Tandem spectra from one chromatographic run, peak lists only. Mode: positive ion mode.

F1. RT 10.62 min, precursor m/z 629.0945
mz = [117.090, 380.246, 389.253, 409.270, 438.293, 447.295, 467.312, 563.377, 621.422, 629.094];
abundance = [2, 2, 3, 2, 2, 3, 3, 2, 3, 100];

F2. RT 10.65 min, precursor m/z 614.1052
mz = [87.044, 99.080, 108.086, 117.091, 157.123, 175.133, 389.252, 447.293, 505.340, 563.374];
abundance = [43, 41, 100, 81, 40, 67, 48, 46, 51, 44];

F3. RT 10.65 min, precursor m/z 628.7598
mz = [174.072, 203.091, 389.254, 409.270, 409.770, 447.295, 467.309, 563.381, 621.418, 628.760];
abundance = [2, 2, 3, 2, 2, 3, 2, 3, 3, 100];

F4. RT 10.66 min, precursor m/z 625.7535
mz = [393.970, 455.987, 475.994, 477.992, 540.007, 541.010, 558.017, 622.029, 623.033, 624.035];
abundance = [4, 4, 4, 6, 14, 7, 5, 90, 100, 17];

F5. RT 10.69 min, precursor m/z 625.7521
mz = [393.973, 475.996, 477.990, 540.006, 541.009, 558.019, 559.019, 622.029, 623.033, 624.034];
abundance = [4, 4, 7, 16, 8, 6, 4, 95, 100, 17];

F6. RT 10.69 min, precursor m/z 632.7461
mz = [209.034, 288.883, 563.376, 622.427, 628.753, 629.095, 629.429, 629.762, 630.097, 630.439];
abundance = [2, 3, 3, 3, 5, 67, 100, 68, 24, 9];

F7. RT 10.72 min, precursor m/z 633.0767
mz = [174.074, 268.872, 286.885, 563.377, 629.087, 629.429, 629.765, 630.102, 630.429, 630.765];
abundance = [7, 7, 8, 9, 20, 100, 81, 50, 11, 9];

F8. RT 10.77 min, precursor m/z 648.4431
mz = [157.102, 337.106, 338.108, 389.251, 409.267, 447.299, 496.332, 505.339, 621.420, 648.442];
abundance = [4, 36, 4, 6, 4, 3, 4, 4, 6, 100];

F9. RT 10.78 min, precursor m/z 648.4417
mz = [155.079, 204.090, 232.114, 313.200, 337.105, 338.111, 447.293, 505.331, 563.374, 648.441];
abundance = [3, 3, 3, 3, 31, 5, 4, 3, 3, 100];

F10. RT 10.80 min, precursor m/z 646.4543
mz = [337.108, 371.235, 380.245, 438.284, 438.796, 447.293, 467.305, 505.333, 525.348, 621.420];
abundance = [100, 65, 60, 69, 57, 74, 69, 78, 74, 78];

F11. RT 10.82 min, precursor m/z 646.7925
mz = [174.074, 337.107, 380.246, 389.252, 409.268, 438.287, 447.293, 467.307, 563.375, 621.418];
abundance = [26, 100, 25, 33, 45, 41, 52, 29, 30, 29];

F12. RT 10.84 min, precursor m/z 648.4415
mz = [117.093, 337.105, 380.250, 389.250, 409.266, 447.296, 505.337, 563.379, 621.423, 648.442];
abundance = [3, 11, 3, 3, 2, 4, 5, 3, 3, 100];

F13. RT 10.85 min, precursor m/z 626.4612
mz = [117.091, 175.134, 477.993, 540.006, 541.009, 542.016, 559.023, 622.028, 623.033, 624.035];
abundance = [3, 2, 3, 2, 11, 2, 3, 2, 100, 22];

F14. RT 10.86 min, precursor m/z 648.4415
mz = [337.104, 380.246, 409.267, 438.288, 447.297, 467.306, 505.338, 563.381, 621.422, 648.442];
abundance = [10, 3, 3, 3, 3, 3, 4, 3, 3, 100];

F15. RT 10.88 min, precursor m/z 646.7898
mz = [337.103, 380.246, 389.251, 409.269, 438.291, 447.294, 467.309, 505.337, 563.383, 621.417];
abundance = [91, 61, 71, 69, 71, 91, 75, 80, 61, 100];

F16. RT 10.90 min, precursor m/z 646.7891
mz = [174.073, 337.105, 389.250, 409.266, 438.288, 447.292, 467.309, 505.334, 563.372, 621.420];
abundance = [51, 100, 50, 60, 91, 100, 58, 61, 56, 75];

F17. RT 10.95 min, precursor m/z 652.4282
mz = [337.106, 338.107, 447.290, 563.384, 621.407, 648.442, 648.776, 649.109, 649.442, 649.781];
abundance = [66, 10, 5, 5, 6, 12, 86, 100, 36, 15];

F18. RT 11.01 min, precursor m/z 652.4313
mz = [115.076, 117.092, 337.106, 338.106, 389.248, 648.446, 648.779, 649.112, 649.446, 649.771];
abundance = [7, 7, 100, 16, 6, 11, 65, 72, 33, 6];

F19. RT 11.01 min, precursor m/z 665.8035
mz = [117.091, 203.095, 350.219, 389.251, 438.289, 438.792, 447.297, 467.309, 563.385, 621.414];
abundance = [71, 79, 68, 71, 92, 71, 99, 100, 78, 75];

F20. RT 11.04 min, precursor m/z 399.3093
mz = [116.968, 133.975, 397.297, 399.309];
abundance = [6, 5, 5, 100];

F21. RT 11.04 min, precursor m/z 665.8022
mz = [380.240, 389.249, 409.266, 438.287, 447.293, 467.306, 496.831, 505.331, 563.379, 621.417];
abundance = [59, 78, 90, 90, 100, 91, 60, 88, 82, 67];

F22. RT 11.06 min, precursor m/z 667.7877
mz = [380.245, 389.250, 409.268, 409.771, 447.296, 505.339, 525.352, 563.374, 621.411, 667.790];
abundance = [3, 4, 7, 3, 8, 5, 3, 3, 4, 100];

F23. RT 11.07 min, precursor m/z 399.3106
mz = [105.034, 115.963, 116.970, 117.962, 133.972, 149.983, 397.291, 399.308];
abundance = [5, 7, 5, 5, 5, 5, 6, 100];

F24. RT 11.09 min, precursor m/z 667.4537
mz = [117.091, 389.252, 409.267, 438.288, 447.290, 467.305, 505.336, 563.378, 621.420, 667.455];
abundance = [3, 4, 3, 4, 4, 4, 3, 4, 4, 100];

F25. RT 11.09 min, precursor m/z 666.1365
mz = [117.091, 186.125, 389.252, 409.266, 438.287, 447.294, 467.310, 505.333, 563.375, 621.420];
abundance = [51, 43, 56, 79, 53, 100, 72, 76, 55, 94];

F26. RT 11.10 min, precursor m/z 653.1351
mz = [108.085, 117.092, 137.108, 157.122, 175.132, 233.174, 337.106, 338.105, 447.297, 621.423];
abundance = [31, 19, 17, 10, 19, 13, 100, 12, 13, 10];

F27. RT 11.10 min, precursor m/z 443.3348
mz = [259.029, 333.113, 389.173, 441.320, 443.336];
abundance = [6, 5, 6, 9, 100];

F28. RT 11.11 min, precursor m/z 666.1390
mz = [389.251, 409.267, 438.288, 447.292, 467.308, 496.330, 505.337, 525.353, 563.375, 621.419];
abundance = [64, 82, 84, 88, 100, 60, 70, 64, 74, 67];

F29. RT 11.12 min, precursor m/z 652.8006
mz = [108.086, 117.090, 137.108, 157.124, 166.129, 175.133, 337.106, 338.110, 447.295, 621.419];
abundance = [44, 34, 16, 18, 23, 16, 100, 15, 23, 14];

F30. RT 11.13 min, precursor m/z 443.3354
mz = [133.976, 315.091, 389.179, 399.240, 441.321, 443.335];
abundance = [4, 4, 7, 7, 10, 100];

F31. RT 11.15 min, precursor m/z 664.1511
mz = [175.134, 380.248, 389.250, 409.267, 438.289, 447.293, 467.307, 467.811, 505.338, 621.417];
abundance = [61, 75, 74, 66, 92, 100, 87, 61, 71, 69];

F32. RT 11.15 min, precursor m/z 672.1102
mz = [117.091, 174.072, 268.872, 286.885, 447.296, 668.123, 668.459, 668.795, 669.122, 669.428];
abundance = [6, 7, 8, 9, 6, 11, 100, 78, 26, 7];

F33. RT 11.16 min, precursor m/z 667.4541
mz = [117.091, 380.250, 389.251, 409.269, 438.289, 447.292, 505.333, 563.377, 621.415, 667.455];
abundance = [3, 4, 4, 4, 4, 5, 4, 4, 4, 100];

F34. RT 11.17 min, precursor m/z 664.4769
mz = [117.092, 380.248, 389.252, 438.290, 447.295, 467.309, 496.331, 505.334, 563.377, 621.419];
abundance = [78, 81, 79, 86, 100, 77, 78, 95, 74, 75];

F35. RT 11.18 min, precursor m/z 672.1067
mz = [286.882, 307.110, 365.145, 621.412, 668.123, 668.460, 668.794, 669.129, 669.452, 672.110];
abundance = [7, 7, 6, 12, 25, 100, 75, 34, 10, 7];

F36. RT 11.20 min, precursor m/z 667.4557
mz = [380.245, 389.253, 409.266, 438.287, 447.297, 467.307, 505.334, 563.377, 621.424, 667.455];
abundance = [4, 4, 4, 5, 5, 5, 4, 4, 4, 100];

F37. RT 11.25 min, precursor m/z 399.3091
mz = [115.964, 116.969, 117.961, 133.975, 264.105, 352.678, 353.180, 397.293, 399.309];
abundance = [16, 7, 5, 6, 5, 11, 8, 5, 100];

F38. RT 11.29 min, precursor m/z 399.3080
mz = [116.971, 117.958, 133.971, 352.682, 399.309];
abundance = [7, 5, 7, 20, 100];

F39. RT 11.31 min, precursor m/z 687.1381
mz = [117.091, 380.245, 389.251, 438.290, 447.292, 496.327, 505.331, 563.370, 679.462, 687.138];
abundance = [7, 6, 5, 9, 8, 6, 5, 6, 9, 100];

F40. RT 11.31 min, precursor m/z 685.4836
mz = [117.092, 380.247, 389.253, 438.295, 447.289, 496.330, 496.833, 505.339, 563.383, 679.460];
abundance = [56, 66, 66, 73, 100, 69, 51, 79, 66, 58];

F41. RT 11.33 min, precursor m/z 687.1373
mz = [380.249, 389.250, 438.288, 447.293, 467.306, 496.327, 505.338, 563.378, 679.460, 687.136];
abundance = [5, 5, 7, 6, 9, 6, 5, 7, 8, 100];

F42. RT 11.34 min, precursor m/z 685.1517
mz = [389.251, 409.266, 438.283, 447.293, 467.309, 496.330, 505.331, 563.376, 621.420, 679.462];
abundance = [66, 97, 55, 100, 83, 75, 79, 63, 69, 77];

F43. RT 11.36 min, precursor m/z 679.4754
mz = [117.090, 337.104, 365.136, 366.141, 380.249, 409.267, 438.287, 447.294, 467.310, 505.335];
abundance = [14, 51, 100, 18, 17, 15, 25, 21, 21, 14];

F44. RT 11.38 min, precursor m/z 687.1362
mz = [380.246, 389.251, 409.269, 438.286, 447.294, 467.310, 505.335, 563.376, 679.460, 687.135];
abundance = [4, 4, 6, 6, 7, 6, 5, 3, 5, 100];

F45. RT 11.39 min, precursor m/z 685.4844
mz = [389.253, 409.268, 438.289, 447.293, 467.306, 496.332, 505.334, 563.374, 621.417, 679.459];
abundance = [60, 100, 73, 73, 94, 69, 65, 70, 68, 75];

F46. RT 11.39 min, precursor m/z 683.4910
mz = [366.137, 380.249, 389.251, 438.289, 447.293, 467.307, 496.330, 505.336, 621.420, 679.463];
abundance = [73, 66, 67, 100, 83, 85, 82, 69, 62, 73];

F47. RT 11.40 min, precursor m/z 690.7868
mz = [365.143, 423.185, 686.804, 687.136, 687.470, 687.601, 687.807, 688.141, 688.473, 688.801];
abundance = [3, 2, 8, 100, 99, 2, 56, 25, 7, 2];

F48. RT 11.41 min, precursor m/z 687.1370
mz = [389.251, 409.268, 438.289, 447.293, 467.309, 496.332, 563.377, 621.420, 679.465, 687.137];
abundance = [5, 6, 5, 6, 5, 5, 6, 4, 4, 100];

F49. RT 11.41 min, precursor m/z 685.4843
mz = [389.253, 409.268, 409.770, 438.289, 447.293, 467.310, 496.331, 505.338, 621.423, 679.462];
abundance = [72, 89, 72, 77, 98, 75, 75, 100, 59, 74];

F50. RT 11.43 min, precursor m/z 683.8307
mz = [117.091, 389.251, 409.267, 438.286, 447.296, 467.310, 496.331, 563.379, 621.420, 679.463];
abundance = [61, 100, 64, 94, 95, 77, 68, 56, 92, 73];

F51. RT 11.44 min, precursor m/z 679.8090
mz = [117.092, 337.105, 365.137, 389.252, 409.266, 438.289, 447.297, 467.311, 496.330, 505.334];
abundance = [27, 46, 100, 27, 30, 35, 31, 39, 28, 31];

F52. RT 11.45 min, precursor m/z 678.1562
mz = [337.105, 365.137, 366.137, 380.246, 389.250, 409.270, 438.286, 447.289, 467.310, 505.332];
abundance = [61, 100, 26, 20, 31, 47, 32, 30, 20, 21];

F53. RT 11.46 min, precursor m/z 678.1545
mz = [337.106, 365.138, 366.142, 389.251, 409.268, 438.290, 447.294, 467.313, 505.337, 525.347];
abundance = [46, 100, 20, 23, 25, 31, 19, 32, 23, 18];

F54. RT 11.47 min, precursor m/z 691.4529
mz = [232.114, 249.068, 563.375, 597.315, 679.462, 680.460, 687.474, 687.804, 688.144, 688.475];
abundance = [4, 4, 4, 4, 6, 4, 21, 100, 56, 20];

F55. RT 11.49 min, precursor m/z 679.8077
mz = [117.092, 337.105, 365.138, 389.251, 409.266, 438.288, 447.294, 467.308, 467.813, 505.336];
abundance = [29, 47, 100, 30, 39, 39, 38, 31, 27, 40];

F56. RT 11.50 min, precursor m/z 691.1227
mz = [174.073, 621.421, 679.462, 686.796, 687.138, 687.471, 687.806, 688.139, 688.475, 688.821];
abundance = [3, 3, 3, 4, 11, 100, 64, 34, 13, 3];

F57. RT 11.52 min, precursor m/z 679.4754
mz = [117.092, 337.107, 365.138, 389.254, 409.267, 438.288, 447.293, 467.311, 496.329, 505.335];
abundance = [18, 39, 100, 24, 30, 26, 25, 31, 21, 21];

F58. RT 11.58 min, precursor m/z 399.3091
mz = [74.939, 115.964, 131.974, 133.975, 399.308];
abundance = [4, 11, 4, 8, 100];

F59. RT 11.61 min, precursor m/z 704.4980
mz = [117.091, 175.130, 365.137, 366.140, 438.287, 438.789, 447.295, 467.308, 496.332, 505.335];
abundance = [14, 15, 100, 13, 23, 16, 22, 22, 17, 16];

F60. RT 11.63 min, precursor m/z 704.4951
mz = [365.137, 366.137, 409.267, 447.293, 467.311, 496.335, 505.332, 563.377, 621.425, 679.463];
abundance = [100, 23, 27, 30, 32, 25, 20, 19, 21, 21];

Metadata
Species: Homo sapiens
MS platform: maXis
Preparation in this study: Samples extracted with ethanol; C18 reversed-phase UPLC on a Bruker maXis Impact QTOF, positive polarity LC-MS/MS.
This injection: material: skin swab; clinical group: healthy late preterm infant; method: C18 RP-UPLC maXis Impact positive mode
